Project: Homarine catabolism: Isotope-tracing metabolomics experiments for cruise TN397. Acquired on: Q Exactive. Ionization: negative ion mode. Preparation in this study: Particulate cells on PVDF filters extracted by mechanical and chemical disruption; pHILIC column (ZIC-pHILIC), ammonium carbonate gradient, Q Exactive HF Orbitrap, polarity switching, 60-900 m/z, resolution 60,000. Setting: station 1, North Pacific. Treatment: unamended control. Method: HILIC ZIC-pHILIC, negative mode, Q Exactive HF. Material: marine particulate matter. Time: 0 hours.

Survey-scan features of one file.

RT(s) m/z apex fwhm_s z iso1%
926 80.0243 5.5e4 18 - -
927 61.0360 1.1e5 14 - -
927 194.9057 5.3e4 24 - -
927 252.9148 4.6e4 4 - -
928 117.0200 7.2e4 8 - -
928 82.9599 5.5e4 13 - -
929 122.0350 5.0e5 12 - -
929 189.0403 9.7e4 9 - -
929 203.0935 8.0e4 15 - -
929 213.0882 5.8e4 10 - -
929 149.0348 5.6e4 21 - -
929 211.0736 5.2e4 5 - -
930 107.0369 8.9e4 16 - -
931 61.0011 4.3e5 13 - -
933 214.0814 6.4e4 29 - -
936 76.0028 2.5e5 20 - -
936 85.0396 8.2e4 20 - -
936 205.1595 6.5e4 38 - -
936 170.0467 6.1e4 20 - -
936 103.0291 6.0e4 18 - -
936 218.1047 5.9e4 12 - -
936 168.0409 5.6e4 14 - -
936 164.0571 4.9e4 16 - -
936 182.0466 4.9e4 15 - -
936 88.0393 4.3e4 8 - -
937 163.0619 5.4e5 34 - -
937 130.0401 5.1e5 27 - -
937 108.0193 4.2e5 21 - -
937 159.0669 4.0e5 22 - -
937 65.9974 3.5e5 21 - -
937 149.0461 3.0e5 21 - -
937 69.0082 2.8e5 21 - -
937 84.0192 2.3e5 20 - -
937 177.0776 2.2e5 16 - -
937 189.0778 2.1e5 21 - -
937 137.0347 2.1e5 15 - -
937 144.0559 2.0e5 8 - -
937 160.0509 2.0e5 21 - -
937 172.0623 1.9e5 22 - -
937 146.0352 1.8e5 23 - -
937 173.0463 1.5e5 35 - -
937 134.0715 1.5e5 18 - -
937 104.0243 1.4e5 21 - -
937 94.0036 1.3e5 20 - -
937 135.0303 1.3e5 22 - -
937 150.0301 1.2e5 32 - -
937 137.0460 1.2e5 9 - -
937 174.0667 1.1e5 35 - -
937 193.0727 1.0e5 36 - -
937 200.0938 9.4e4 21 - -
937 147.0304 8.6e4 23 - -
937 126.0299 7.6e4 22 - -
937 119.0354 6.5e4 20 - -
937 126.0187 5.5e4 11 - -
937 132.0387 5.2e4 7 - -
937 119.0479 4.8e4 21 - -
937 80.0107 4.3e4 18 - -
938 93.0083 4.8e5 21 - -
938 73.0158 2.5e5 20 - -
938 184.0624 1.3e5 22 - -
938 210.0784 1.0e5 21 - -
938 66.0166 8.0e4 13 - -
938 230.1049 6.6e4 25 - -
938 80.0242 6.5e4 38 - -
938 177.0411 6.3e4 20 - -
938 199.0735 6.1e4 11 - -
939 88.0029 2.0e5 344 - -
939 108.0323 4.5e4 25 - -
940 61.0430 5.1e4 9 - -
941 132.0194 9.4e4 20 - -
941 61.0271 8.3e4 10 - -
941 176.9320 8.2e4 40 - -
941 135.0191 7.6e4 36 - -
941 199.0621 6.4e4 43 - -
941 191.0194 6.1e4 9 - -
941 162.0302 5.4e4 58 - -
942 97.0396 4.3e5 39 - -
942 175.0242 3.7e5 10 - -
942 120.0193 1.7e5 22 - -
942 133.0398 1.7e5 23 - -
942 174.0780 1.0e5 15 - -
942 155.0356 9.4e4 14 - -
942 228.0889 9.2e4 9 - -
942 205.0728 8.8e4 36 - -
942 213.0892 8.5e4 17 - -
942 61.0366 7.6e4 9 - -
942 176.0460 6.3e4 22 - -
942 61.0096 5.8e4 15 - -
942 188.0937 5.3e4 33 - -
942 165.0409 5.3e4 27 - -
942 102.0186 5.2e4 35 - -
942 82.0480 4.5e4 19 - -
942 112.0506 4.4e4 18 - -
943 79.0290 9.7e4 17 - -
943 176.0572 6.3e4 22 - -
943 83.0321 5.3e4 20 - -
943 203.0572 4.8e4 20 - -
943 155.0454 4.4e4 21 - -
944 94.9920 5.2e4 7 - -
944 134.9600 5.0e4 25 - -
